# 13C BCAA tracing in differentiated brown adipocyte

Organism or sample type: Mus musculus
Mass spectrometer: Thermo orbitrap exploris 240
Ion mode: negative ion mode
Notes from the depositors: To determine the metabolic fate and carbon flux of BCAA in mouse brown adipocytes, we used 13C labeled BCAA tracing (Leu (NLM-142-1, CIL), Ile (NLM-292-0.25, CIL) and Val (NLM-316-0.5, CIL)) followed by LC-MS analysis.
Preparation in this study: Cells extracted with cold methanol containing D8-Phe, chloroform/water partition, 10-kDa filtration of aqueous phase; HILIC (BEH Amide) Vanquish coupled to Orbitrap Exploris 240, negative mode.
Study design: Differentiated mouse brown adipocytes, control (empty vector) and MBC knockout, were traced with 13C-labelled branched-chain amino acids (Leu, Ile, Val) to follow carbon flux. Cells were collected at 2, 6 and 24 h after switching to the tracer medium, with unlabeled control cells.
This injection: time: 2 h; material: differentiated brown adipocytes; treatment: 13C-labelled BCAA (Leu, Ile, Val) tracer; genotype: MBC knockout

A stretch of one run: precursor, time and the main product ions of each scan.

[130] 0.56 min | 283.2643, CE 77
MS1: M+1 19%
(79.9574,2)
(283.2643,100)

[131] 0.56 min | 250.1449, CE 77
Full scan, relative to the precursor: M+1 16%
(79.9573,1)
(96.9602,1)
(206.1633,1)
(250.1448,100)

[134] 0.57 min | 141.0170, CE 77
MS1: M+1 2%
(59.0139,100)

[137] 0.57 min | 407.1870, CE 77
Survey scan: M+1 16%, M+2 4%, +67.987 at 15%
(79.9574,20)
(119.0504,8)
(183.0123,6)
(325.1846,100)
(326.1882,2)

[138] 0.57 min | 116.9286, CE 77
(99.9259,31)
(100.9259,1)
(116.9287,100)

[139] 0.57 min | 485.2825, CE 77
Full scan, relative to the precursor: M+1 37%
(53.9208,4)
(61.9884,1)
(62.9642,6)
(78.9592,1)
(79.9574,20)
(95.9524,6)
(96.9602,40)
(122.9759,3)
(311.1696,2)
(469.2503,1)
(485.2803,100)

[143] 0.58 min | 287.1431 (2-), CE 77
(79.9574,25)
(95.9524,4)
(96.9602,100)
(287.1431,51)
(477.3257,16)
(478.3286,4)

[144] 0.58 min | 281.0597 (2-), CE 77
(79.9574,46)
(81.9532,2)
(95.9524,4)
(96.9602,100)
(98.9559,9)
(241.0813,9)
(241.5829,2)
(281.0597,49)
(464.3137,8)
(482.1622,6)

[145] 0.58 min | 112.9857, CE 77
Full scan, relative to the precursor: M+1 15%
(40.0193,2)
(41.0033,29)
(68.9958,100)
(84.9932,9)
(112.9881,15)

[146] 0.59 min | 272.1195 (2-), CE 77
(79.9574,27)
(95.9524,6)
(96.9602,100)
(152.9865,10)
(272.1196,12)
(391.2528,6)
(447.2780,2)
(449.2947,10)

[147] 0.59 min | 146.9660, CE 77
(45.9935,3)
(61.9884,100)

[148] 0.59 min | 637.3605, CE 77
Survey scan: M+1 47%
(79.9574,100)
(93.0348,28)
(96.9601,95)
(146.9661,83)
(280.1360,27)
(287.1429,54)
(297.1535,53)
(311.1694,73)
(325.1848,85)
(349.0382,20)
(351.0371,21)
(462.9838,24)
(525.0006,33)
(545.0602,24)

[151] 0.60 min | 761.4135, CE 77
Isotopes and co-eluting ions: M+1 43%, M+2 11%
(232.1348,50)
(233.1381,28)
(234.1414,21)
(235.1432,16)
(328.6527,15)
(391.3473,15)
(493.0202,15)
(508.2816,100)
(509.2857,64)
(510.2884,78)
(511.2315,14)
(511.2912,46)
(525.2798,20)
(701.4232,14)

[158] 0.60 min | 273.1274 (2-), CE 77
(79.9574,24)
(95.9524,4)
(96.9601,100)
(273.1274,50)
(449.2944,17)
(450.2977,4)

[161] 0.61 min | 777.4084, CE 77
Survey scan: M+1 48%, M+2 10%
(232.1354,20)
(282.8471,12)
(303.0108,14)
(524.2764,100)
(525.2801,59)
(526.2838,54)
(527.2850,51)
(571.6906,12)
(657.2039,14)
(760.5516,14)

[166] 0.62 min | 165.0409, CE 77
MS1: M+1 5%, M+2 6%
(59.9673,5)
(74.9908,30)
(75.9622,7)
(91.0220,5)
(93.0013,7)
(149.0096,100)
(165.0408,28)

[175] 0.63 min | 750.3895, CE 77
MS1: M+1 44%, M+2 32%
(374.2443,100)
(375.2474,79)
(524.2765,22)

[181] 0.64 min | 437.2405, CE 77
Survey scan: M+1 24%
(61.9884,100)

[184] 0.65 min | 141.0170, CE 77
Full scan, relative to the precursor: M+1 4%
(59.0139,100)

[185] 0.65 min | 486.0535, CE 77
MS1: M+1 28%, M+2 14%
(59.0139,13)
(61.9884,100)
(82.9543,3)
(111.0091,4)
(146.9662,4)

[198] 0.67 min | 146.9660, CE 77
(45.9934,3)
(61.9884,100)

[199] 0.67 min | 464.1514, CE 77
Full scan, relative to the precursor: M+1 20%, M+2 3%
(61.9884,100)
(89.0244,6)

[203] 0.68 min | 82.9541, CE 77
(50.9643,1)
(66.9593,11)
(82.9542,100)

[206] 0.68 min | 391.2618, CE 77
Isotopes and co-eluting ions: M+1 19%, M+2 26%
(59.0139,38)
(61.9884,95)
(79.9575,7)
(119.9469,9)
(146.9660,30)
(176.9291,4)
(186.9051,4)
(211.0767,7)
(227.1079,100)
(227.2019,4)
(290.1881,10)
(291.1908,22)
(309.1115,5)

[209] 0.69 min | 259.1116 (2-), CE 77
(79.9574,27)
(95.9525,4)
(96.9601,100)
(216.0788,6)
(259.1122,43)
(421.2631,15)
(422.2659,4)

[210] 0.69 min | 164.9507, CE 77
(59.9673,5)
(74.9908,29)
(75.9622,7)
(91.0221,4)
(93.0014,8)
(149.0096,100)

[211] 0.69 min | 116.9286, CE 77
(59.0138,1)
(99.9258,31)
(100.9260,2)
(116.9286,100)

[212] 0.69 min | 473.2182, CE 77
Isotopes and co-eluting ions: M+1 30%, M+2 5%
(59.0138,100)

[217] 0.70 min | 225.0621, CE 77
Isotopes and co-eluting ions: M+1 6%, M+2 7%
(59.0139,45)
(59.9674,6)
(61.9883,6)
(74.9908,20)
(75.9623,15)
(76.9701,13)
(93.0014,6)
(116.9472,4)
(149.0098,4)
(150.9889,5)
(151.9238,5)
(152.9680,19)
(165.0410,5)
(208.9764,100)

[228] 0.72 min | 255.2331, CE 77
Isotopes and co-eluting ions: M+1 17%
(255.1976,1)
(255.2330,100)
(255.2684,1)

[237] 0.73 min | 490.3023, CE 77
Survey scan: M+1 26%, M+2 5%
(61.9884,100)

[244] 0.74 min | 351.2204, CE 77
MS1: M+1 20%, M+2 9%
(59.0138,7)
(61.9884,47)
(96.9603,5)
(146.9660,3)
(171.1397,2)
(182.9301,30)
(183.9311,3)
(221.1550,6)
(236.1055,8)
(255.2331,100)
(269.2127,6)
(269.2485,3)

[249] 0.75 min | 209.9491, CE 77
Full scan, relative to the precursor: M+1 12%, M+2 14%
(61.9884,100)
(209.9490,29)

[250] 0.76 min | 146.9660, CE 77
(45.9935,3)
(61.9884,100)

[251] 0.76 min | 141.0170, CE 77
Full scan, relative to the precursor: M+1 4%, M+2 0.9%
(59.0138,100)

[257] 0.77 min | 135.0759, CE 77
(89.0430,2)
(90.0827,1)
(106.0776,4)
(107.0502,1)
(109.9420,1)
(135.0759,100)

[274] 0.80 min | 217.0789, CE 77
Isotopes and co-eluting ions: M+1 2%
(59.0139,26)
(61.9884,2)
(135.0457,2)
(135.0759,100)
(174.9924,5)

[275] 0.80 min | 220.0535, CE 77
(61.9884,100)
(101.9809,6)
(135.0759,17)

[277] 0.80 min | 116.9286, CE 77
(59.0138,1)
(99.9258,29)
(100.9258,1)
(116.9286,100)

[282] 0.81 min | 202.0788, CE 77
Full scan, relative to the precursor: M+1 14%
(59.0139,15)
(117.9290,3)
(121.0298,7)
(135.0759,4)
(158.9774,100)
(160.9571,3)
(195.9668,2)

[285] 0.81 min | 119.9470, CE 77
(45.9935,6)
(61.9884,60)
(79.9574,100)
(89.9657,2)
(119.9473,3)

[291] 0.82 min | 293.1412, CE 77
(61.9883,3)
(91.0402,2)
(135.0760,100)
(174.9922,2)
(175.0683,6)
(214.9149,2)
(221.1547,4)
(232.9251,2)
(236.1057,3)
(274.8810,5)

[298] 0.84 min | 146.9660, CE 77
(45.9935,3)
(61.9884,100)

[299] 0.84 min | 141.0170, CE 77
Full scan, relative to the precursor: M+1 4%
(59.0139,100)

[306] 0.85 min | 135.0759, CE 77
(68.9499,1)
(85.9652,1)
(89.0429,2)
(106.0777,4)
(135.0760,100)

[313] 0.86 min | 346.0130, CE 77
(59.0140,3)
(61.9883,11)
(74.9620,6)
(89.9491,3)
(135.0759,100)
(144.9618,46)
(146.9661,3)
(188.9516,29)
(193.0345,49)
(228.9443,4)

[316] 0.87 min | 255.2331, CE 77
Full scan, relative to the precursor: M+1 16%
(255.1978,1)
(255.2330,100)
(255.2683,1)

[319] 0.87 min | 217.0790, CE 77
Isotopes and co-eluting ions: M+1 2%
(59.0139,12)
(61.9884,3)
(135.0760,100)
(174.9925,3)

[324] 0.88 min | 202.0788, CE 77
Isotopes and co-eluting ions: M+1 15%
(59.0139,18)
(117.9291,6)
(121.0298,8)
(135.0761,3)
(137.9409,3)
(158.9774,100)
(159.9806,2)
(160.9570,4)

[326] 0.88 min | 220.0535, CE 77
(61.9884,100)
(101.9809,8)
(135.0760,20)

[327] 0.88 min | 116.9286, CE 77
(99.9259,33)
(116.9287,100)

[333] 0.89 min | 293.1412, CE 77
(61.9884,3)
(135.0760,100)
(175.0684,6)

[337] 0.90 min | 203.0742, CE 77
(49.9842,9)
(59.8979,10)
(64.0172,8)
(158.9775,100)

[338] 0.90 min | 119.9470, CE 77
(45.9935,6)
(61.9884,71)
(79.9574,100)
(89.9655,3)
(119.9473,4)

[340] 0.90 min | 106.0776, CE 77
(51.0568,1)
(59.9965,20)
(86.0972,1)
(106.0776,100)

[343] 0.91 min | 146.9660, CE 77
(45.9935,3)
(61.9884,100)

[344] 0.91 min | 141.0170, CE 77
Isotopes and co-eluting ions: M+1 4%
(59.0139,100)

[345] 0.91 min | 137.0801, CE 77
(61.9883,9)
(65.0398,4)
(65.9986,3)
(66.0098,4)
(76.9701,9)
(79.9574,20)
(93.0347,93)
(94.9807,17)
(99.9258,5)
(109.9420,6)
(110.9391,5)
(110.9455,9)
(111.9376,69)
(137.0802,100)

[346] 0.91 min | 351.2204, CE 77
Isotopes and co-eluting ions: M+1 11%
(59.0139,5)
(61.9884,38)
(74.9621,5)
(76.9591,6)
(79.9575,9)
(96.9602,16)
(135.0760,100)
(146.9663,6)
(148.9560,28)
(192.9460,16)
(193.0348,14)
(195.0314,33)
(225.8183,4)
(255.2332,97)

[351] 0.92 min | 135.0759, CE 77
(46.9049,1)
(68.0274,1)
(89.0429,2)
(106.0778,4)
(135.0760,100)

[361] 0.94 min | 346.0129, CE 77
(59.0139,3)
(61.9884,5)
(74.9620,5)
(89.9490,2)
(92.9280,3)
(135.0760,100)
(144.9619,43)
(188.9517,34)
(193.0346,55)
(228.9441,3)

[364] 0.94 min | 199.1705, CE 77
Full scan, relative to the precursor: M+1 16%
(61.9885,1)
(199.1704,100)

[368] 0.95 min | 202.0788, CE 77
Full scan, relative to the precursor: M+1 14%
(59.0139,26)
(61.0298,2)
(117.9288,10)
(121.0297,9)
(124.8315,2)
(135.0762,8)
(137.9408,4)
(158.9774,100)
(160.9572,3)
(176.1178,2)

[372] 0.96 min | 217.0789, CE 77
(59.0139,11)
(61.9884,3)
(135.0760,100)
(173.0721,2)
(174.9924,3)

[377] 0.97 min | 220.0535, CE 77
(61.9884,100)
(101.9809,7)
(135.0760,20)

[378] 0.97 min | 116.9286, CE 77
(99.9259,33)
(116.9287,100)

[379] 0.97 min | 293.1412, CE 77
(59.0139,4)
(61.9883,6)
(135.0759,100)
(175.0684,6)
(293.1412,2)

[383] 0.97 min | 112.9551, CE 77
(40.0193,3)
(41.0033,35)
(68.9958,100)
(79.9575,2)
(84.9932,11)
(95.9523,24)
(112.9552,5)

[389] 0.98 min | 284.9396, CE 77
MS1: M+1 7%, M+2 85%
(59.0139,47)
(61.9885,100)
(100.0065,30)
(135.0761,31)
(167.0826,36)

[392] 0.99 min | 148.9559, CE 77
(61.9884,100)
(63.9927,95)
(79.9575,39)
(93.0540,11)
(118.9081,44)
(121.0298,31)
(143.8501,8)

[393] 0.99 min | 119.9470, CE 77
(45.9935,12)
(61.9884,100)
(79.9574,97)
(89.9656,3)
(119.9473,8)

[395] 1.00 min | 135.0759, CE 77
(66.8970,1)
(89.0430,2)
(106.0776,3)
(135.0760,100)

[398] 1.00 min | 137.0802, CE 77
(61.9883,11)
(64.9703,5)
(66.0098,5)
(76.9701,5)
(78.9592,3)
(79.9574,46)
(93.0346,21)
(94.9807,17)
(99.9260,5)
(109.9419,5)
(110.9393,5)
(110.9454,6)
(111.9376,58)
(137.0802,100)

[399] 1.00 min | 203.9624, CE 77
(61.9884,17)
(101.8941,4)
(119.9762,3)
(124.9800,6)
(135.0760,5)
(139.9915,3)
(159.9811,6)
(160.9566,27)
(160.9741,4)
(203.9624,100)

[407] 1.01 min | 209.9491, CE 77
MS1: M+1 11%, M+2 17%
(61.9884,100)
(209.9492,23)

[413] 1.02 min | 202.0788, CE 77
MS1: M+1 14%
(48.9012,2)
(59.0139,22)
(61.9885,4)
(63.0694,2)
(92.9282,4)
(117.9290,9)
(121.0293,3)
(135.0762,6)
(135.9455,4)
(137.9411,5)
(158.9775,100)
(172.2099,3)
(174.0691,3)
(183.1085,3)

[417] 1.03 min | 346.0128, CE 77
(61.9884,6)
(74.9619,6)
(89.9489,3)
(92.9278,3)
(135.0759,100)
(144.9618,42)
(188.9515,33)
(193.0345,53)
(228.9448,2)

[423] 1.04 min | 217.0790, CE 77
(59.0139,27)
(61.9884,8)
(79.9575,2)
(80.9654,3)
(91.0402,4)
(135.0760,100)
(171.8856,3)
(174.9925,7)

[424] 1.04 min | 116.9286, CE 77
(99.9258,32)
(116.9286,100)

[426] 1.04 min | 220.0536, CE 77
(61.9884,100)
(101.9810,5)
(135.0760,18)

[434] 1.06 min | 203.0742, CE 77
(59.0213,32)
(73.2370,28)
(81.4285,34)
(99.5808,32)
(102.6688,28)
(103.2942,31)
(123.5271,35)
(124.6303,33)
(154.5923,32)
(158.9776,100)
(178.4634,31)

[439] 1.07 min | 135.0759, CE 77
(41.0177,1)
(56.9089,1)
(89.0430,3)
(104.0347,1)
(106.0776,5)
(109.9420,2)
(135.0760,100)

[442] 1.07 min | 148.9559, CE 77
(41.9205,8)
(45.9936,10)
(61.9884,100)
(63.9927,89)
(69.0122,9)
(69.9348,9)
(79.9575,22)
(118.9079,41)
(121.0298,31)
(132.9965,10)

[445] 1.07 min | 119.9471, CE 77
(45.9935,10)
(61.9884,100)
(79.9574,74)
(89.9656,3)
(91.0586,2)
(119.9472,6)

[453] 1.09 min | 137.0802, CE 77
(41.9986,6)
(61.9884,18)
(66.0099,9)
(76.9702,13)
(77.9658,6)
(78.9591,7)
(79.9575,13)
(93.0347,23)
(94.9807,28)
(99.9261,11)
(109.9422,7)
(110.9458,12)
(111.9376,100)
(137.0802,74)

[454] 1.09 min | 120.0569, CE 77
(45.9935,8)
(61.9884,100)
(79.9574,81)
(89.9657,3)
(91.0585,4)
(120.0570,36)

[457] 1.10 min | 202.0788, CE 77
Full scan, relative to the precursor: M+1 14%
(59.0139,43)
(79.9576,6)
(86.0670,5)
(92.9282,7)
(100.9263,5)
(117.9287,23)
(121.0299,7)
(135.0470,5)
(137.9408,9)
(158.9775,100)
(160.9569,10)
(194.1704,4)

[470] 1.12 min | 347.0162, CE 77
(59.0139,5)
(61.9884,15)
(74.9621,5)
(89.9491,4)
(92.9281,4)
(116.9287,3)
(119.9472,3)
(135.0760,100)
(144.9618,49)
(146.9663,3)
(188.9516,35)
(192.9586,4)
(193.0345,53)
(228.9445,4)

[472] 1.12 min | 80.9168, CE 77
(80.9169,100)
(80.9652,3)

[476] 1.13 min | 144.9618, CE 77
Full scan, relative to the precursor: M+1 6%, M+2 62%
(46.8479,78)
(63.6563,71)
(63.8108,70)
(65.7960,73)
(77.9497,82)
(90.4359,100)
(97.3432,74)
(104.0091,70)
(133.4745,73)
(142.7964,84)

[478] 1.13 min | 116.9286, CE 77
(99.9258,34)
(100.9260,1)
(116.9287,100)
